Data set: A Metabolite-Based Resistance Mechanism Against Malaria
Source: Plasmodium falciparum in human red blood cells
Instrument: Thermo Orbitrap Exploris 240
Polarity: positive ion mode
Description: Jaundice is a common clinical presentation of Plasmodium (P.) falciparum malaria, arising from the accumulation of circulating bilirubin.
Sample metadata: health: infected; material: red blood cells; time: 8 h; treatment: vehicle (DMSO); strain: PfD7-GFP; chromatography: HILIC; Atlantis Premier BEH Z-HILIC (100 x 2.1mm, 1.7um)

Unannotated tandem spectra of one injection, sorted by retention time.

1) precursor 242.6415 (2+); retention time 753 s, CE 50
Mass = 58.0651,67.0539,84.0807,88.0392,128.1071,129.1749,134.0451,153.6130,185.1286,195.1504,240.1710,242.6441,256.2072,282.8950,306.2175,351.2423
Height = 47,18,100,62,14,11,22,25,16,16,43,17,12,12,19,17

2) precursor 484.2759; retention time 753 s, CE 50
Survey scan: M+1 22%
Mass = 58.0653,84.0811,133.8920,139.9249,172.1647,332.3299,430.1322,484.2766
Height = 82,81,27,28,24,27,26,100

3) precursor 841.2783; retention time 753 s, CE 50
Mass = 466.9077,654.3788
Height = 99,100

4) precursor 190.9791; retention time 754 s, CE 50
Mass = 45.5682,47.0520,94.2241,129.4221,162.7858
Height = 83,86,99,90,100

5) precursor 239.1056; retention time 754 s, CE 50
Mass = 70.1092,86.1570,89.0599,89.5462,127.2901,201.8380,239.1062
Height = 23,31,100,25,27,28,93

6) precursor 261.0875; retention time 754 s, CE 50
Mass = 50.2772,68.0450,85.5957,89.9438
Height = 100,97,99,100

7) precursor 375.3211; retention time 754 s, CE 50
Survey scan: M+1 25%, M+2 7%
Mass = 52.1398,61.6057,95.1424,100.0616,127.7991,134.1330,257.5251
Height = 94,92,100,91,99,94,95

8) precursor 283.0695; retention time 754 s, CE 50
Mass = 63.3624,65.6903,70.8075,82.4732,89.0597,94.0766,276.4627
Height = 97,84,88,84,100,93,83

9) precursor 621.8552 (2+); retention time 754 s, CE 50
Mass = 131.9886,541.1522,629.3759,836.2885,1086.5940
Height = 81,86,93,100,100

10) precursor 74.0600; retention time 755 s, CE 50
Mass = 46.0650,74.0603
Height = 100,6

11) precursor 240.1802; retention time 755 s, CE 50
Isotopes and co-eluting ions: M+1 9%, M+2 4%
Mass = 51.0103,52.0272,56.0283,76.8896,82.8894,84.1210,86.0568,124.9987,137.9434,162.8361,193.2145,221.0052,235.1205
Height = 64,88,77,92,71,79,68,69,72,79,69,73,100

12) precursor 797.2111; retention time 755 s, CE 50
Mass = 613.8666,672.7742
Height = 96,100
